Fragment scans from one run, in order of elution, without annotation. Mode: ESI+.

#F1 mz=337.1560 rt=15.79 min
[109.1001, 6] [123.1177, 7] [149.0598, 9] [160.1391, 4] [191.1781, 7] [225.8143, 5] [255.9905, 5] [281.1320, 7] [301.2511, 8] [319.2633, 21] [330.2728, 4] [337.1547, 100]

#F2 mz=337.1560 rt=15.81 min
[152.9796, 4] [163.1872, 8] [177.1339, 4] [179.1727, 5] [185.1889, 4] [193.2442, 15] [211.1017, 4] [221.1470, 11] [235.2138, 10] [237.1676, 7] [251.2604, 5] [263.2185, 7] [277.2000, 8] [279.2667, 5] [281.1995, 29] [291.2781, 7] [292.1937, 10] [301.2099, 14] [319.2602, 100] [320.2173, 8]

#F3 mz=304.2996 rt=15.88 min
[97.0591, 6] [121.1159, 4] [149.0207, 5] [165.0547, 12] [166.1979, 6] [176.1996, 5] [183.1568, 13] [191.1534, 5] [194.9580, 8] [205.0397, 8] [213.2196, 10] [217.1086, 5] [219.0692, 6] [227.2284, 6] [233.2813, 9] [235.1115, 5] [245.1490, 13] [247.1509, 9] [248.2105, 29] [269.3328, 11] [277.0475, 5] [282.0646, 7] [286.1646, 59] [287.2576, 100]

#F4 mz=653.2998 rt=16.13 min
[541.2787, 15] [579.4554, 12] [597.3141, 100] [598.4575, 5] [635.3084, 10]

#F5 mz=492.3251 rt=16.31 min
[137.9759, 4] [184.2229, 4] [300.9218, 4] [364.6505, 5] [393.3335, 4] [405.3611, 56] [432.4595, 7] [433.9129, 4] [435.2623, 5] [436.4159, 5] [447.3908, 20] [474.3657, 26] [475.3620, 100] [484.2101, 36]

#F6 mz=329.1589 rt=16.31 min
[98.9281, 6] [98.9838, 100] [100.9895, 5] [128.9539, 16] [174.9913, 13] [176.9908, 8] [187.1117, 39] [201.0261, 6] [209.0959, 15] [209.8951, 6] [226.8861, 15] [255.1182, 6] [255.2795, 7] [268.2633, 96]

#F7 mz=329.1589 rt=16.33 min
[157.0482, 4] [175.0440, 4] [187.1374, 10] [209.1648, 6] [213.0884, 30] [217.0427, 13] [250.9541, 25] [252.9741, 35] [259.2570, 8] [268.2872, 31] [269.1828, 34] [273.0136, 100] [283.2472, 6] [311.2824, 23] [312.3004, 5]

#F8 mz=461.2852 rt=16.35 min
[90.9034, 37] [128.9532, 100] [169.0663, 44] [254.1847, 47] [255.1368, 77] [348.2847, 71] [404.9539, 43] [443.3113, 39] [443.3463, 41]

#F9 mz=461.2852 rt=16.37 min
[112.9383, 13] [140.1534, 10] [141.1748, 9] [203.0232, 15] [252.2115, 10] [279.0908, 11] [288.6859, 12] [321.3343, 21] [329.2435, 15] [339.1650, 24] [341.3574, 20] [348.3918, 43] [349.4231, 31] [355.1767, 12] [362.2493, 12] [376.2893, 10] [377.1258, 14] [381.0154, 10] [401.3498, 46] [403.4713, 23] [405.3648, 29] [414.2656, 12] [416.3511, 11] [417.6503, 10] [426.1921, 20] [433.2299, 11] [443.4282, 100] [444.3222, 35]

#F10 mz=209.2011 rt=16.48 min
[97.0041, 6] [109.0528, 5] [121.1453, 7] [123.0398, 15] [133.0226, 6] [135.1267, 5] [149.1142, 20] [153.1110, 6] [163.1665, 6] [167.1361, 17] [167.9766, 7] [182.1457, 10] [191.2158, 100]

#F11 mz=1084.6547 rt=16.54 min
[329.2316, 12] [477.3184, 12] [963.7886, 26] [1067.6417, 100]

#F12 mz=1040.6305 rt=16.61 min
[329.2077, 6] [477.3118, 14] [919.6458, 25] [1023.6230, 100]

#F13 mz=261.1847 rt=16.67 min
[89.0892, 7] [97.1051, 5] [107.0917, 8] [135.0735, 77] [149.0636, 75] [153.1397, 8] [161.1237, 6] [163.1975, 92] [173.0957, 6] [177.1438, 100] [178.1633, 11] [187.1050, 4] [187.7735, 5] [191.1224, 42] [199.1326, 7] [201.2068, 33] [203.1979, 23] [205.1228, 59] [215.2127, 8] [217.2193, 12] [218.1470, 5] [219.2180, 13] [225.2452, 7] [244.1505, 27] [252.7943, 6]

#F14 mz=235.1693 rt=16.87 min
[109.1395, 5] [118.0450, 38] [121.0323, 5] [135.0750, 7] [137.1364, 6] [147.1146, 12] [149.0988, 7] [151.1363, 9] [161.2108, 12] [163.2005, 5] [165.1090, 30] [167.0291, 4] [175.1346, 13] [177.1577, 9] [179.1542, 36] [189.2313, 8] [193.0872, 19] [207.1584, 8] [217.2357, 100]

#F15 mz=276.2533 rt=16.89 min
[132.0946, 13] [185.2012, 15] [191.1064, 59] [192.1106, 100] [209.2057, 14] [228.7541, 13] [251.9882, 12]

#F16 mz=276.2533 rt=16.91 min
[58.9399, 9] [85.1173, 50] [87.1028, 5] [96.9633, 15] [109.0895, 6] [111.1496, 17] [114.9793, 92] [115.9442, 9] [121.9535, 6] [130.9936, 14] [135.1285, 9] [136.0246, 12] [160.7953, 4] [179.1715, 4] [191.2093, 22] [192.1759, 56] [206.1124, 7] [218.1295, 14] [218.8876, 7] [234.1613, 18] [235.1517, 24] [248.2676, 10] [258.2692, 90] [259.1935, 100] [260.2277, 8]

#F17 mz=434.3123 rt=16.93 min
[209.2559, 6] [211.1350, 8] [224.1770, 6] [252.1464, 7] [297.2381, 7] [302.3470, 9] [317.2724, 9] [321.0605, 26] [322.1233, 6] [323.0016, 40] [324.0480, 6] [324.9500, 10] [327.1506, 20] [350.1119, 6] [371.3895, 15] [374.3160, 12] [375.2382, 12] [376.3336, 28] [386.9001, 8] [389.0947, 100] [390.2523, 17] [391.3792, 7] [398.2948, 8] [399.2488, 9] [416.4157, 63] [417.4630, 47] [425.3833, 53] [426.0700, 39]

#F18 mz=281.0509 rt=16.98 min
[122.9814, 6] [169.1135, 5] [193.0906, 4] [223.0794, 4] [225.0984, 5] [235.2260, 16] [245.1791, 33] [263.2050, 100]

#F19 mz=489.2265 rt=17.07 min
[105.0696, 100] [119.0489, 11]

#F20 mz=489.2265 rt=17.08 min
[105.0528, 30] [110.9485, 5] [118.9753, 27] [157.0532, 6] [185.1346, 8] [201.1086, 5] [203.1474, 10] [207.1125, 12] [209.1700, 19] [228.9953, 29] [231.0516, 4] [233.1617, 18] [247.0813, 21] [263.1609, 12] [265.1712, 13] [293.1160, 79] [369.2387, 88] [377.2738, 40] [383.2161, 100] [471.3160, 21]

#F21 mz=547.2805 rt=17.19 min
[425.3346, 5] [487.3445, 100] [488.4929, 5] [505.3355, 70] [506.3937, 5] [530.4844, 37] [531.4962, 57] [540.1379, 5]

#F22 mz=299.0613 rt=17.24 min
[83.1068, 5] [127.1157, 5] [140.9735, 6] [155.1922, 5] [165.1665, 9] [186.1761, 7] [199.1434, 13] [203.2472, 4] [221.1507, 7] [239.2241, 20] [240.1297, 7] [241.1816, 10] [243.2794, 18] [250.2839, 6] [253.3033, 24] [255.2528, 6] [280.2319, 5] [281.2727, 100] [282.3446, 25] [283.0846, 75]

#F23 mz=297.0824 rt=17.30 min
[109.0890, 9] [119.0458, 7] [123.0789, 6] [137.0411, 13] [141.0672, 4] [151.0992, 18] [153.0143, 5] [165.1695, 9] [177.1930, 7] [179.1093, 10] [181.1056, 6] [191.1091, 11] [193.0389, 5] [195.0887, 4] [205.1245, 14] [219.0444, 50] [237.1859, 4] [241.0550, 5] [253.2110, 4] [261.2967, 39] [279.1880, 80] [281.0058, 100]

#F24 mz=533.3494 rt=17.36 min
[183.9248, 8] [194.9434, 8] [245.1035, 8] [300.9964, 11] [369.1788, 26] [376.2025, 9] [382.9595, 9] [383.7109, 11] [393.3535, 7] [426.9179, 9] [428.4881, 9] [441.4141, 11] [447.9649, 18] [448.9890, 11] [473.1989, 18] [475.1758, 22] [477.3730, 40] [487.4168, 14] [489.3388, 92] [491.2551, 12] [495.9786, 11] [502.7745, 14] [506.7103, 8] [515.4534, 100] [516.4399, 21] [518.2662, 9] [524.0295, 11] [525.1073, 36]

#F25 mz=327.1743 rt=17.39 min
[69.9848, 5] [104.9353, 5] [151.1044, 6] [169.0780, 72] [175.0593, 6] [205.0547, 9] [207.0843, 100] [214.2140, 8] [221.2238, 4] [225.1288, 9] [249.2642, 6] [250.9991, 53] [267.1700, 14] [309.2074, 38] [310.2867, 4]

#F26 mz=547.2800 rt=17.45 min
[435.3981, 8] [461.4766, 18] [486.2832, 25] [487.2836, 5] [489.2709, 7] [505.3634, 4] [529.4111, 22] [530.5060, 100] [536.4561, 6]

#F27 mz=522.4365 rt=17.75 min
[145.0123, 14] [217.1201, 5] [289.2065, 19] [361.2807, 7] [433.3932, 7] [504.3358, 14] [505.4707, 100]

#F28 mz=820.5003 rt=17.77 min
[699.4725, 39] [802.9202, 16] [803.5527, 100]

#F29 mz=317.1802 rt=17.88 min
[117.0188, 81] [117.9909, 100] [119.0143, 33] [122.9832, 4] [193.2261, 6] [194.1466, 17] [195.1250, 16] [197.0878, 7] [299.2533, 34]

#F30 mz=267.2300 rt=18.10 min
[83.0646, 7] [109.0614, 14] [123.1428, 8] [124.9725, 8] [133.1154, 5] [139.1470, 10] [141.0842, 7] [151.1014, 8] [155.0995, 6] [165.2059, 24] [169.1782, 15] [179.0978, 7] [183.1909, 6] [191.2263, 17] [193.1873, 10] [194.1771, 5] [195.0934, 5] [197.0186, 4] [207.1743, 5] [211.1762, 10] [221.2042, 25] [224.1940, 4] [231.2743, 34] [249.2520, 100] [267.2308, 6]

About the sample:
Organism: Homo sapiens
MS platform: LTQ Orbitrap Velos
Time: 48 h
Material: primary lung fibroblasts
Method: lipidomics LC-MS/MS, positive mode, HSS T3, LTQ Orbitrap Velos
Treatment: icMERS-CoV infection
Dataset: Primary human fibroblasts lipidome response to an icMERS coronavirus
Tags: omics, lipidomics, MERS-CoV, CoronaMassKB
